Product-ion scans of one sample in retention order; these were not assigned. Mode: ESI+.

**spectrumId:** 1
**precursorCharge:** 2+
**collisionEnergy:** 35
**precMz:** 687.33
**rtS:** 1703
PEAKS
436.14,324
524.00,489
565.42,227
583.12,138
614.09,1000
871.05,229
889.10,572
939.09,436
1065.06,503
1084.94,165
$$$$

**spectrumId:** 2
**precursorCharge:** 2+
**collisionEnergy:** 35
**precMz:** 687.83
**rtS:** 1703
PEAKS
427.14,116
436.35,267
524.04,474
565.26,178
614.20,1000
871.07,156
889.07,393
890.17,136
939.06,270
1064.99,359
$$$$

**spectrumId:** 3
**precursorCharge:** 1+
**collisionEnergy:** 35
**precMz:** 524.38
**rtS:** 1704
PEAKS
184.15,414
506.38,1000
507.50,211
$$$$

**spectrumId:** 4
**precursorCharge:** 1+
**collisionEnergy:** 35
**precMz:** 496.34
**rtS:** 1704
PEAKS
184.08,409
478.40,1000
479.42,226
$$$$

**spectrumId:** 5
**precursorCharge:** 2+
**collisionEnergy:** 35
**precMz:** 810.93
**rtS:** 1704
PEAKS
666.10,166
679.86,327
680.78,351
722.66,172
736.64,1000
737.50,133
788.15,154
1164.61,217
1165.57,131
1221.62,104
$$$$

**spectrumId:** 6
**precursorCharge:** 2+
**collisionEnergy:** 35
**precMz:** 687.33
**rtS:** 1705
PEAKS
436.15,380
524.02,302
532.74,156
565.24,279
614.08,1000
871.18,175
889.15,646
939.13,347
1065.11,520
1085.01,143
$$$$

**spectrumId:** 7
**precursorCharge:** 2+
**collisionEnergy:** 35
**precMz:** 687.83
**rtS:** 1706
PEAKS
427.01,103
436.28,284
524.13,414
565.25,141
614.20,1000
871.18,165
889.08,440
939.09,245
1065.19,286
1084.89,133
$$$$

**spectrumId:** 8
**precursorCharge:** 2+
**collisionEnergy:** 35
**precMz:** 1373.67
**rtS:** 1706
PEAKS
432.85,119
439.22,166
547.53,118
759.33,185
871.25,375
889.20,1000
1034.75,125
1065.19,673
1208.97,106
1226.75,465
$$$$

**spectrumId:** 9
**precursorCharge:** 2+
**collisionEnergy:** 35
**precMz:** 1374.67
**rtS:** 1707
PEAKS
583.37,166
597.27,159
601.03,159
853.17,138
871.15,448
889.08,1000
890.24,254
1047.07,140
1065.06,807
1227.09,414
$$$$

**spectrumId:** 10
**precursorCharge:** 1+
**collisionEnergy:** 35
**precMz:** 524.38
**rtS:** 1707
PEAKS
184.13,387
506.43,1000
507.54,253
$$$$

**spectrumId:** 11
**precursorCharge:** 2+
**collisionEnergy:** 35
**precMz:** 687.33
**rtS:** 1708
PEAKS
427.30,241
436.34,360
524.00,334
565.25,337
614.12,1000
871.05,207
889.20,638
939.10,524
1064.69,168
1065.29,345
$$$$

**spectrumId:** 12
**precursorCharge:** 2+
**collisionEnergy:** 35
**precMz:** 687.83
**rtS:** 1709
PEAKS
427.16,98
436.15,347
524.09,366
533.10,108
565.23,143
614.19,1000
889.22,356
939.00,228
940.06,104
1065.05,253
$$$$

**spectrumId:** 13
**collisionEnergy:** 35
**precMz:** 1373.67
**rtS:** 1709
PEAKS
421.50,321
439.26,148
565.20,103
601.10,129
744.89,108
871.06,355
889.11,778
1046.94,176
1065.28,1000
1227.19,347
$$$$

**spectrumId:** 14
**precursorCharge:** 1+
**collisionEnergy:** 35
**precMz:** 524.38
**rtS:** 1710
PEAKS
184.08,472
506.39,1000
507.48,254
$$$$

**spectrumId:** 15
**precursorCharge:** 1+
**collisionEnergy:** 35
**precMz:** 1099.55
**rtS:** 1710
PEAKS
419.50,134
437.25,562
455.22,661
581.27,529
613.16,1000
614.07,145
739.21,253
756.83,391
774.64,138
937.07,500
$$$$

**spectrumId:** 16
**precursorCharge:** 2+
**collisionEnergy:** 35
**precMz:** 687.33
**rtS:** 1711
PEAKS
436.12,383
524.06,469
565.26,327
583.34,241
614.05,1000
871.07,222
889.22,583
939.18,646
1065.10,448
1084.97,284
$$$$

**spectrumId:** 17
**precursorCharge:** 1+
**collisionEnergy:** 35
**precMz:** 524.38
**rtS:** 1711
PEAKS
184.18,420
506.45,1000
507.52,247
$$$$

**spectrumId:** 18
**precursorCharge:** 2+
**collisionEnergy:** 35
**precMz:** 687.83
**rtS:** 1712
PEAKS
435.87,253
436.55,400
524.05,685
614.02,1000
614.72,314
889.22,531
890.31,203
939.03,262
1065.01,353
1084.92,182
$$$$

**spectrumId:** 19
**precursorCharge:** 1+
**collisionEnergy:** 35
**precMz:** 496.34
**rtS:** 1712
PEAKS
184.09,434
478.38,1000
479.44,227
$$$$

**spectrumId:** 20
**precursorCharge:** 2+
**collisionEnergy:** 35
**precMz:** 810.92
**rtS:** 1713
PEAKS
665.80,97
666.50,97
679.86,338
680.51,283
722.57,141
736.65,1000
737.60,190
788.49,94
1164.61,213
1165.56,132
$$$$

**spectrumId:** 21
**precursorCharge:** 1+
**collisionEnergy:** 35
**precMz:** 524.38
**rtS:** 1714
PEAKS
184.18,398
506.44,1000
507.43,272
$$$$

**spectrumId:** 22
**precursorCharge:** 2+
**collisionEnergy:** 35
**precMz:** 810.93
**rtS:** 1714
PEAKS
665.84,132
666.59,129
679.86,447
680.58,380
722.64,185
736.66,1000
737.59,188
788.21,235
1164.55,215
1165.55,114
$$$$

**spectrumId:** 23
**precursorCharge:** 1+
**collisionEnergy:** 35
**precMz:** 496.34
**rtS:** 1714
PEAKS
184.09,408
478.36,1000
479.39,229
$$$$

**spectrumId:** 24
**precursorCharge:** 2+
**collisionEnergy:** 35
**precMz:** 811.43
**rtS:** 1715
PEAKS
665.85,97
680.10,560
681.03,136
722.60,142
736.58,1000
737.59,276
788.25,151
1065.46,90
1164.55,195
1165.57,137
$$$$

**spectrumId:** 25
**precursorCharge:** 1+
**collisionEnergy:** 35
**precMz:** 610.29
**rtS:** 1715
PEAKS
195.11,148
236.21,78
365.21,139
368.33,94
397.24,1000
398.32,250
436.23,129
448.28,965
449.32,249
577.33,208
$$$$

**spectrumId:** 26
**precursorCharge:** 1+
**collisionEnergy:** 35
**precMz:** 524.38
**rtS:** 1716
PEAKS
184.16,445
506.45,1000
507.45,278
$$$$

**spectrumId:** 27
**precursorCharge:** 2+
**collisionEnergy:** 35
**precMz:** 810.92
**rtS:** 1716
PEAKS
666.20,225
680.09,932
681.04,161
723.07,158
736.36,845
737.14,1000
788.26,273
1164.56,290
1165.59,204
1221.66,169
$$$$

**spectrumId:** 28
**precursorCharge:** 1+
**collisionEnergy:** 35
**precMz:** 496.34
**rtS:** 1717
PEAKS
184.13,453
478.43,1000
479.41,218
$$$$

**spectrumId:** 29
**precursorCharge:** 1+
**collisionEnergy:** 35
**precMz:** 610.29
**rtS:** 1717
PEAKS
195.20,183
365.24,157
368.21,134
396.47,118
397.33,956
398.33,323
436.22,127
448.32,1000
449.27,293
577.33,241
$$$$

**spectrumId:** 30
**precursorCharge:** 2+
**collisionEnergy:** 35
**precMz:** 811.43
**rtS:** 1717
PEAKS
665.84,99
666.61,107
679.85,382
680.63,368
722.73,139
736.66,1000
737.47,146
788.14,163
1164.56,181
1165.62,120
$$$$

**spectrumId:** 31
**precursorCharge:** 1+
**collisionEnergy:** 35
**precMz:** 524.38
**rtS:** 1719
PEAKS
184.14,394
506.42,1000
507.43,236
$$$$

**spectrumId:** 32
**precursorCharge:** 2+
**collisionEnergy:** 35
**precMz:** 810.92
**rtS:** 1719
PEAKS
665.81,138
666.55,116
679.83,336
680.58,353
722.66,161
736.62,1000
737.50,215
788.21,194
1164.53,245
1165.63,116
$$$$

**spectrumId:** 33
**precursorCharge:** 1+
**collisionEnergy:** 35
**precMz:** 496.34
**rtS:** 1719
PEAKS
184.21,432
478.37,1000
479.47,245
$$$$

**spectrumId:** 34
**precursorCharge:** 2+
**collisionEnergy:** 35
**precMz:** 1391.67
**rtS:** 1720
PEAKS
615.11,477
1251.52,621
1324.60,1000
$$$$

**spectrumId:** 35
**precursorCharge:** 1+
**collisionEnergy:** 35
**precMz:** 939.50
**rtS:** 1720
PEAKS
421.34,648
439.30,981
547.29,228
565.35,684
566.31,147
579.27,328
583.25,241
597.30,1000
601.34,224
741.10,316
$$$$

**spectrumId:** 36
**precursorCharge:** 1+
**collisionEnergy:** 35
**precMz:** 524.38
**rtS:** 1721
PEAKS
184.13,383
506.37,1000
507.46,180
$$$$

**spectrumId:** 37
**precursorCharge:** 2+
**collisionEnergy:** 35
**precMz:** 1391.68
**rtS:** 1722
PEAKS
681.02,394
924.71,397
1094.80,215
1244.61,577
1259.02,381
1315.44,130
1318.75,1000
1887.79,155
$$$$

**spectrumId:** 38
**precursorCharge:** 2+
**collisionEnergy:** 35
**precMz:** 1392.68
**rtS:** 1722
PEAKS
549.34,320
615.44,1000
650.55,283
1302.64,351
1314.98,288
1315.77,514
1318.43,477
1324.11,482
1325.17,760
1356.87,665
$$$$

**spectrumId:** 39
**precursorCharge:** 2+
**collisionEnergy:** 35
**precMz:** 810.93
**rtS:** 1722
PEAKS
665.90,118
679.84,335
680.56,298
722.44,116
736.60,1000
737.55,163
788.17,142
1065.59,92
1164.63,187
1165.60,103
$$$$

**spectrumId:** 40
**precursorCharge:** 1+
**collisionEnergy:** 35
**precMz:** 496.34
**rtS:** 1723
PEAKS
184.12,428
478.36,1000
479.48,278
$$$$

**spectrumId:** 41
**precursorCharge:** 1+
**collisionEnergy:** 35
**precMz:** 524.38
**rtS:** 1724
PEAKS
184.21,408
506.39,1000
507.48,232
$$$$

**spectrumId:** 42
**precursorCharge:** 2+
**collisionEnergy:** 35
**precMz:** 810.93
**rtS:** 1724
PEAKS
666.15,134
679.86,311
680.59,293
722.47,124
736.68,1000
737.66,183
788.19,150
1065.47,80
1164.64,179
1165.61,96
$$$$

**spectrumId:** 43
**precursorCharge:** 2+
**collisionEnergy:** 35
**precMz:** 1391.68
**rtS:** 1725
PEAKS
887.52,169
1240.10,1000
1241.28,427
$$$$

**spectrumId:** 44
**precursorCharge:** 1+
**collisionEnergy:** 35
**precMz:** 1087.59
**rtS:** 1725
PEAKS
405.45,286
423.40,824
441.20,87
511.24,175
581.30,1000
598.78,128
599.49,234
617.21,111
669.09,117
941.05,789
$$$$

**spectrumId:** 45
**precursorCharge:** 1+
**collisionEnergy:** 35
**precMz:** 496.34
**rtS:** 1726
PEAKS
184.11,432
478.40,1000
479.38,196
$$$$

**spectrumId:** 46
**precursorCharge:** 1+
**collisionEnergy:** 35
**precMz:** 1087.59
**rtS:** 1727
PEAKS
405.46,238
423.43,876
441.42,70
511.21,83
581.28,1000
587.07,76
599.17,364
669.30,109
760.65,94
941.07,947
$$$$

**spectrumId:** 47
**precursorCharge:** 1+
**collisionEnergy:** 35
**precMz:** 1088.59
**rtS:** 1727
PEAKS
405.38,222
423.35,667
424.49,137
581.38,829
582.37,217
599.15,319
600.18,128
669.39,173
941.02,1000
942.06,208
$$$$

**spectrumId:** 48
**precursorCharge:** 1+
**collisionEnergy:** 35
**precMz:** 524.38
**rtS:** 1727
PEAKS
184.06,374
506.42,1000
507.49,237
$$$$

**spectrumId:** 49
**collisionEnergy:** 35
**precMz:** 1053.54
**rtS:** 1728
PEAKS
437.07,1000
437.70,505
581.14,727
595.37,848
599.22,673
739.14,958
745.24,504
756.96,833
774.69,715
920.62,426
$$$$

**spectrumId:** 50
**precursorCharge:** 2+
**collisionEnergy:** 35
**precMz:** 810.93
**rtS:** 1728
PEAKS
666.14,164
680.09,598
681.09,147
722.63,178
736.66,1000
737.62,155
788.23,188
1164.56,203
1165.54,114
1221.58,105
$$$$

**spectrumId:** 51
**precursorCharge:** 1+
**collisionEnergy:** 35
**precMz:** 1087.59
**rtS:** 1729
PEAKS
405.46,218
423.31,688
441.33,109
511.26,139
581.35,1000
599.15,390
669.38,137
761.01,83
939.11,199
941.12,753
$$$$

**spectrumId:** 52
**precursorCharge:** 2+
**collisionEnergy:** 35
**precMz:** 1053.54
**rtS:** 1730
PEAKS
437.17,998
581.29,1000
595.39,481
631.04,469
738.73,583
757.02,688
774.99,590
810.97,547
957.80,458
974.57,325
$$$$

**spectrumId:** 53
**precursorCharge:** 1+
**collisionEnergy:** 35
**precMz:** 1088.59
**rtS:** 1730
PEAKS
405.44,171
423.38,792
424.42,186
511.29,121
581.37,1000
582.43,192
599.15,458
669.19,171
941.12,898
942.13,222
$$$$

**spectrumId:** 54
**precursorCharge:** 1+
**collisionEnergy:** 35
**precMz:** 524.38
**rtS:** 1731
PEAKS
184.16,407
506.45,1000
507.53,226
$$$$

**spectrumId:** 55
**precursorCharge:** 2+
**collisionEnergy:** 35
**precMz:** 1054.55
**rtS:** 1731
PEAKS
437.33,399
455.51,916
581.16,884
595.20,604
599.07,1000
613.74,394
631.19,417
739.08,554
756.97,608
775.10,312
$$$$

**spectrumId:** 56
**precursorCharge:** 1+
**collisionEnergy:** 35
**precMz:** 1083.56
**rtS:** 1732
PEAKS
437.48,357
455.32,528
473.43,207
581.05,411
599.11,259
613.35,489
739.26,214
756.87,328
936.48,140
937.19,1000
$$$$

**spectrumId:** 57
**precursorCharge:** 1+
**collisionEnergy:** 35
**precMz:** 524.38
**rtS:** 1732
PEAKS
184.17,418
506.39,1000
507.44,299
$$$$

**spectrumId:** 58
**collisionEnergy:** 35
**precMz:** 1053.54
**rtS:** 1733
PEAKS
419.29,323
437.53,404
455.26,380
613.36,275
739.24,1000
745.31,447
756.88,481
811.00,962
811.74,343
984.58,622
$$$$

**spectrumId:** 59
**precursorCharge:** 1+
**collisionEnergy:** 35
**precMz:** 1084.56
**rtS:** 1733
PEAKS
437.38,136
455.25,302
473.36,119
581.10,252
599.10,209
613.28,420
739.08,193
756.93,218
937.07,1000
938.12,163
$$$$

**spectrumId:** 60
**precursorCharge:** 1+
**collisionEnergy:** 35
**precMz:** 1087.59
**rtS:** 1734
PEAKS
405.39,271
423.44,639
581.26,1000
582.07,516
599.21,362
616.96,251
938.44,726
939.32,919
940.19,787
941.12,809
$$$$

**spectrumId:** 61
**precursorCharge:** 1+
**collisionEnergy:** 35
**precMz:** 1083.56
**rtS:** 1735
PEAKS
437.45,245
455.22,556
473.37,136
581.12,389
598.94,130
613.20,422
739.00,163
744.98,105
757.02,259
937.13,1000
$$$$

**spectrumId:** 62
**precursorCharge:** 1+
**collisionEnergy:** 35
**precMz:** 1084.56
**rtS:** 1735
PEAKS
437.35,202
455.26,386
581.12,332
613.38,349
738.92,143
756.89,228
774.84,114
936.51,125
937.12,1000
938.11,179
$$$$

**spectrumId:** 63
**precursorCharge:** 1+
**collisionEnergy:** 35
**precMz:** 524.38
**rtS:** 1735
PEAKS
184.04,471
506.41,1000
507.50,280
$$$$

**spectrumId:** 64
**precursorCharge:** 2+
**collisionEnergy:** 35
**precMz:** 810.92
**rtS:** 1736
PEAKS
666.06,288
680.08,910
681.07,208
722.45,149
736.34,895
737.14,1000
788.16,274
1164.58,299
1165.58,219
1221.51,153
$$$$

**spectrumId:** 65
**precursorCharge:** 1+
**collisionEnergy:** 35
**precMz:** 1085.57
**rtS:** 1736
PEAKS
437.39,145
455.33,235
473.38,122
581.11,260
613.26,352
614.38,115
739.12,168
756.85,118
937.12,1000
938.13,507
$$$$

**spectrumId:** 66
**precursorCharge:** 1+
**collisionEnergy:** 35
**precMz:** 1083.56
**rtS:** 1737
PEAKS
437.47,218
455.23,437
473.20,166
581.17,477
595.42,111
613.37,730
739.22,149
756.93,323
921.07,74
937.03,1000
$$$$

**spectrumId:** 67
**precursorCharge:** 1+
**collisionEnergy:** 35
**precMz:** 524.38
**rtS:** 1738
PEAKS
184.07,423
506.44,1000
507.45,243
$$$$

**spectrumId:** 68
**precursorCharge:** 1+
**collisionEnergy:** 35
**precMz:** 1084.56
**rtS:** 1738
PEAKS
437.35,152
455.36,324
473.42,148
581.25,316
613.20,335
614.38,145
739.03,212
756.83,359
774.68,135
937.02,1000
$$$$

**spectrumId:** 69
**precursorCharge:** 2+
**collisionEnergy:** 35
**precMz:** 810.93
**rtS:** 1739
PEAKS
666.15,189
680.09,620
681.03,84
722.60,148
736.60,1000
737.56,143
788.14,168
1065.58,91
1164.60,177
1165.59,90
$$$$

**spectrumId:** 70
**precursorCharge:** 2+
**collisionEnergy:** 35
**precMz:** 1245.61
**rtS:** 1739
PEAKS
419.73,347
457.21,149
571.08,647
608.84,745
614.98,268
783.20,162
904.60,158
1208.46,387
1306.94,1000
1535.61,627
$$$$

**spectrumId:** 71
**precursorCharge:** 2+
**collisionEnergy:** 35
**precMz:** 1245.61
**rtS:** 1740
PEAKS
439.50,643
457.50,392
543.39,308
579.25,355
597.49,281
613.85,376
615.35,1000
918.30,287
1095.94,309
1178.76,460
$$$$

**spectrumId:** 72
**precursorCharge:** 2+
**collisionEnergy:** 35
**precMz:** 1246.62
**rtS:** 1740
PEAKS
355.32,289
403.41,261
459.01,337
535.46,554
616.28,408
633.14,372
764.68,502
936.45,280
1169.84,370
1179.27,1000
$$$$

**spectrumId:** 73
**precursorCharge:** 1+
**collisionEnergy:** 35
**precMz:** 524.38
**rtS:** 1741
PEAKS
184.10,412
506.39,1000
507.47,285
$$$$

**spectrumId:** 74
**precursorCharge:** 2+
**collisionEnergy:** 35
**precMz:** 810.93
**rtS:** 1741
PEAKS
680.12,830
681.10,232
723.05,185
736.35,960
737.12,1000
788.08,229
793.29,180
1164.69,358
1165.64,164
1221.60,182
$$$$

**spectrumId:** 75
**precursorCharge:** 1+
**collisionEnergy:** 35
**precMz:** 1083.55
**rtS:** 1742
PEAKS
437.39,288
455.34,410
456.02,96
563.27,75
599.32,94
613.21,418
738.80,151
757.01,232
936.91,1000
937.54,70
$$$$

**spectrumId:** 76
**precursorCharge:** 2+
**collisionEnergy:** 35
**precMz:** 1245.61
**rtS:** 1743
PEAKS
421.59,439
457.07,917
577.52,1000
593.59,453
597.25,565
614.91,634
615.73,640
716.46,452
1110.54,851
1154.32,865
$$$$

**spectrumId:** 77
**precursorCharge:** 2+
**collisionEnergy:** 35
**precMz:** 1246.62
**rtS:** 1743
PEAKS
439.46,247
457.15,668
579.59,231
936.95,303
1094.97,442
1095.94,297
1112.18,424
1155.52,259
1169.13,307
1178.67,1000
$$$$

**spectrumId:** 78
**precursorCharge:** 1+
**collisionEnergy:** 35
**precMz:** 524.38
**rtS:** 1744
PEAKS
184.08,422
506.36,1000
507.47,320
$$$$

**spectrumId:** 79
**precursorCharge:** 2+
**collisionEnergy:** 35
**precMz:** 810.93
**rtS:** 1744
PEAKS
666.08,234
680.11,1000
722.67,164
736.32,792
736.93,871
737.61,291
787.89,184
1065.62,166
1164.64,240
1165.65,189
$$$$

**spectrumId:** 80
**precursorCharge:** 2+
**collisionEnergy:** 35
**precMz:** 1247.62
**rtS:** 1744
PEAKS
409.37,267
597.33,380
609.97,581
615.61,782
616.33,256
632.90,218
936.94,349
1095.88,409
1171.17,1000
1179.88,803
$$$$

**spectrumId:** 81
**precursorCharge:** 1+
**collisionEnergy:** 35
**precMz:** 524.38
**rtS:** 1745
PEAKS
184.20,311
506.44,1000
507.53,261
$$$$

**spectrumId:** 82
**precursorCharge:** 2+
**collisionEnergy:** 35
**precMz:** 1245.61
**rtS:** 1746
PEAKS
566.80,954
613.91,536
739.09,822
794.30,1000
965.49,837
1072.92,523
1077.39,443
1097.15,458
1098.19,385
1375.90,487
$$$$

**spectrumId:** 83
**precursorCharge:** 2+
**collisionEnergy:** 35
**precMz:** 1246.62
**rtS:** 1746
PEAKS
404.26,1000
457.63,552
579.55,394
597.06,353
615.47,796
936.38,349
965.24,553
1096.89,542
1097.90,583
1217.73,726
$$$$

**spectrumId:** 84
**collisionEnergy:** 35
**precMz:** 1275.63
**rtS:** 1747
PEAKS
421.29,443
439.42,535
579.41,291
597.48,426
615.40,1000
813.02,330
1094.90,330
1184.81,376
1186.75,394
1193.91,511
$$$$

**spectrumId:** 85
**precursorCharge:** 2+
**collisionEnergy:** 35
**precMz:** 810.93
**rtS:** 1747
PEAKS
666.73,82
679.88,332
680.54,319
722.58,133
736.63,1000
737.59,192
788.16,155
1164.61,185
1165.65,92
1221.66,79
$$$$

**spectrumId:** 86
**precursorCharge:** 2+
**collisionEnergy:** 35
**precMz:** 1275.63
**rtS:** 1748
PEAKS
421.35,363
439.41,469
457.62,315
597.49,521
615.39,1000
633.17,239
918.85,200
1184.83,219
1193.20,213
1194.08,756
$$$$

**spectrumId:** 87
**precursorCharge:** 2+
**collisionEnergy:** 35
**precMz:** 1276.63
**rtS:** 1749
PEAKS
421.41,387
439.46,795
457.17,613
597.43,353
615.19,811
632.99,352
813.06,840
1185.24,425
1193.78,718
1194.48,1000
$$$$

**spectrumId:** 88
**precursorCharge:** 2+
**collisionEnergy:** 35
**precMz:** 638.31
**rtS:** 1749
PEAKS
395.40,538
397.27,439
403.79,341
426.36,300
556.12,459
573.43,294
607.36,1000
619.30,281
787.58,600
945.42,248
$$$$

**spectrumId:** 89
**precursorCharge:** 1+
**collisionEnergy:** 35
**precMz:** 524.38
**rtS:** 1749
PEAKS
184.07,408
506.41,1000
507.46,261
$$$$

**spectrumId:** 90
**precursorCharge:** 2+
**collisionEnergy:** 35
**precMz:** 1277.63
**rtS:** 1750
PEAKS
421.49,378
439.36,558
457.25,616
597.38,359
615.29,915
633.10,517
813.20,1000
1185.64,327
1194.13,893
1195.04,529
$$$$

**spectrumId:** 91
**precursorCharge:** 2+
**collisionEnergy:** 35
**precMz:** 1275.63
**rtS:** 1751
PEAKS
403.64,166
421.44,721
439.56,396
457.35,272
597.42,410
615.35,1000
633.10,268
1106.20,347
1184.55,436
1194.38,296
$$$$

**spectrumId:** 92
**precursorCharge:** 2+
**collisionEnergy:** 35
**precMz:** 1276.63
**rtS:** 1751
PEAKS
421.47,481
439.37,566
457.31,316
597.43,325
615.29,1000
633.01,302
813.14,634
936.83,271
1193.65,443
1194.43,940
$$$$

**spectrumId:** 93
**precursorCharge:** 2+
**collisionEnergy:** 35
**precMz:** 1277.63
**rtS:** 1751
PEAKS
439.28,425
457.26,400
597.39,391
615.33,1000
616.43,490
633.05,369
813.12,728
1184.88,391
1193.87,436
1194.60,663
$$$$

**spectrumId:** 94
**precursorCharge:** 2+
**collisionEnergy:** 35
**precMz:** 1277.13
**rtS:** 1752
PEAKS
439.33,479
457.39,360
597.35,342
615.32,1000
616.41,285
633.06,386
813.16,479
1094.82,282
1193.72,342
1194.38,718
$$$$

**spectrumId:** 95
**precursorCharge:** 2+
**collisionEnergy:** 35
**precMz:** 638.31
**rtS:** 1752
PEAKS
195.32,151
339.11,438
448.21,125
489.53,178
605.40,109
607.40,1000
608.59,440
617.45,986
813.22,359
944.89,206
$$$$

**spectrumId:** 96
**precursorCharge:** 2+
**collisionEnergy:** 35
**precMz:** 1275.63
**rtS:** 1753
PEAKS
421.54,328
439.37,644
457.40,551
579.58,200
597.34,469
615.30,1000
633.08,297
651.24,254
901.56,171
1194.26,172
$$$$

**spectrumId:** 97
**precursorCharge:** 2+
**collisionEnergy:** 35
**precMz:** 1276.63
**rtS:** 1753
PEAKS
421.43,326
439.41,510
457.35,391
597.29,239
615.31,722
633.19,290
813.18,582
1193.45,310
1194.08,1000
1194.91,239
$$$$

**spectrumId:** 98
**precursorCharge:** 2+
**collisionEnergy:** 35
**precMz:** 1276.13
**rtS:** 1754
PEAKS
421.43,249
439.39,249
457.43,370
597.34,211
615.35,674
633.10,217
813.14,284
937.04,162
1184.99,537
1194.17,1000
$$$$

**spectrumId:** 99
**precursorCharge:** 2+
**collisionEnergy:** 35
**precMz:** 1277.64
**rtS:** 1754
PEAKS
421.42,367
439.43,619
457.21,310
615.28,1000
616.36,374
633.10,382
813.14,520
814.14,318
1193.81,443
1194.69,792
$$$$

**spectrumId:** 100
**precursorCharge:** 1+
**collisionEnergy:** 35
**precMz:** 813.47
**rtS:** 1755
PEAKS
421.34,382
439.37,803
457.23,939
579.39,133
597.28,348
615.29,1000
633.05,167
680.95,124
736.95,288
737.64,393
$$$$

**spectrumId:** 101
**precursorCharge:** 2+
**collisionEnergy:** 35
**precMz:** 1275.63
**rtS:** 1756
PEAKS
421.44,577
439.46,265
457.31,424
579.65,263
597.36,907
615.29,1000
919.10,323
1095.10,304
1193.90,734
1737.07,294
$$$$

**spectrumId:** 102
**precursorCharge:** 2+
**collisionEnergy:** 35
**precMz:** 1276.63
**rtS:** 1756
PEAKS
421.38,418
439.40,525
457.28,417
579.53,173
597.41,352
615.26,709
813.19,652
1184.83,186
1193.25,168
1194.25,1000
$$$$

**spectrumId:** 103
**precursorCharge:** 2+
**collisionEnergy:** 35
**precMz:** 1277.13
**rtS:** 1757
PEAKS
421.43,365
439.33,529
457.38,654
597.35,407
615.36,911
632.85,522
813.10,1000
814.39,399
1194.09,966
1195.25,375
$$$$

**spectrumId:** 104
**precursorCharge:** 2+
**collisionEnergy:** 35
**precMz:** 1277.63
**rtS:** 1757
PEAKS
421.35,406
439.42,568
457.35,513
615.23,1000
616.41,414
632.85,308
813.21,729
814.14,320
1193.82,774
1194.70,520
$$$$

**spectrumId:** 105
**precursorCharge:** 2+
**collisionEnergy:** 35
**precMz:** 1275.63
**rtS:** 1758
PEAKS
421.36,513
439.34,706
457.37,275
597.37,352
615.32,887
632.98,329
765.21,232
1185.04,419
1187.19,315
1193.68,1000
$$$$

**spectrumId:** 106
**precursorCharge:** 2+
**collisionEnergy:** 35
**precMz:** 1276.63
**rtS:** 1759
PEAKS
421.43,349
439.44,675
457.27,598
597.25,355
615.22,1000
632.97,329
813.21,948
1184.78,432
1193.65,737
1194.41,850
$$$$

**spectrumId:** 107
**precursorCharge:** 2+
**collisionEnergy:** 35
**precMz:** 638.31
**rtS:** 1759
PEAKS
265.30,317
498.44,210
557.62,328
571.27,332
600.56,202
607.22,1000
620.40,976
621.42,277
795.03,345
1070.39,261
$$$$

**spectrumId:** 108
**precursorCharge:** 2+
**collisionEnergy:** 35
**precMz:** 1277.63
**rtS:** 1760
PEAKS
421.53,615
439.43,908
457.28,547
615.27,1000
616.28,520
633.11,440
813.20,620
936.79,542
1194.13,524
1195.19,736
$$$$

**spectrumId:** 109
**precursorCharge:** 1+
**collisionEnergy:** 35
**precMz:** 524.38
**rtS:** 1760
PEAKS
184.12,431
506.45,1000
507.53,212
$$$$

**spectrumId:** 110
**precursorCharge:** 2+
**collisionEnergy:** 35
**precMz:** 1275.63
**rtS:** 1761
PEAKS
421.27,553
439.31,707
597.48,684
615.16,1000
728.85,386
810.77,376
1094.13,489
1124.37,262
1193.94,622
1736.61,406
$$$$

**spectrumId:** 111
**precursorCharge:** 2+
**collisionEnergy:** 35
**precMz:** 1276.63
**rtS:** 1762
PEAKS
421.46,169
439.43,373
457.33,502
615.29,794
616.51,151
634.00,146
813.06,564
1185.21,161
1193.89,1000
1194.70,317
$$$$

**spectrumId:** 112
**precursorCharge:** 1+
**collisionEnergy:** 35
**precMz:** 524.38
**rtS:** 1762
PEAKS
184.13,416
506.45,1000
507.46,263
$$$$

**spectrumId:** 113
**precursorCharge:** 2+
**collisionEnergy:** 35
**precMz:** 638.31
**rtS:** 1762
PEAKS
395.83,196
467.54,120
475.21,154
506.71,108
580.54,131
607.32,1000
620.30,109
759.14,487
883.08,152
944.88,326
$$$$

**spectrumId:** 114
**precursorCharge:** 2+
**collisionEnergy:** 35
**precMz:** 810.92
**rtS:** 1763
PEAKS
666.13,141
680.10,617
681.06,98
722.64,121
736.59,1000
737.61,226
788.08,187
1164.62,196
1165.60,122
1221.62,93
$$$$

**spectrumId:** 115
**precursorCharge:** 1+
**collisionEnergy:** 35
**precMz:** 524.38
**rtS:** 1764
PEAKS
184.13,366
506.41,1000
507.47,255
$$$$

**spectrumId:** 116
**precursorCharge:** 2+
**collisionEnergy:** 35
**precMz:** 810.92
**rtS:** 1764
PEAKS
666.13,230
680.08,1000
681.05,213
722.48,138
723.13,150
736.36,883
737.11,930
788.19,244
1164.63,290
1165.69,177
$$$$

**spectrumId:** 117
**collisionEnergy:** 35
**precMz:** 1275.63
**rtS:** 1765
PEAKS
457.52,311
579.07,802
613.57,191
615.46,1000
681.17,278
811.39,340
1125.08,166
1140.16,171
1193.91,445
1239.43,317
$$$$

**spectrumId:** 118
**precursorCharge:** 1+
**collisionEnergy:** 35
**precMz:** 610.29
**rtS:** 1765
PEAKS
195.07,143
236.16,85
365.23,128
368.18,121
397.24,996
398.30,278
436.14,110
448.31,1000
449.28,238
577.34,203
$$$$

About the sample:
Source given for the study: Glycine max
Acquired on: LTQ-FT (Thermo Fisher Scientific)
This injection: organism: Glycine max; cultivar: Kamogawashichiri; tissue: green seed
Study: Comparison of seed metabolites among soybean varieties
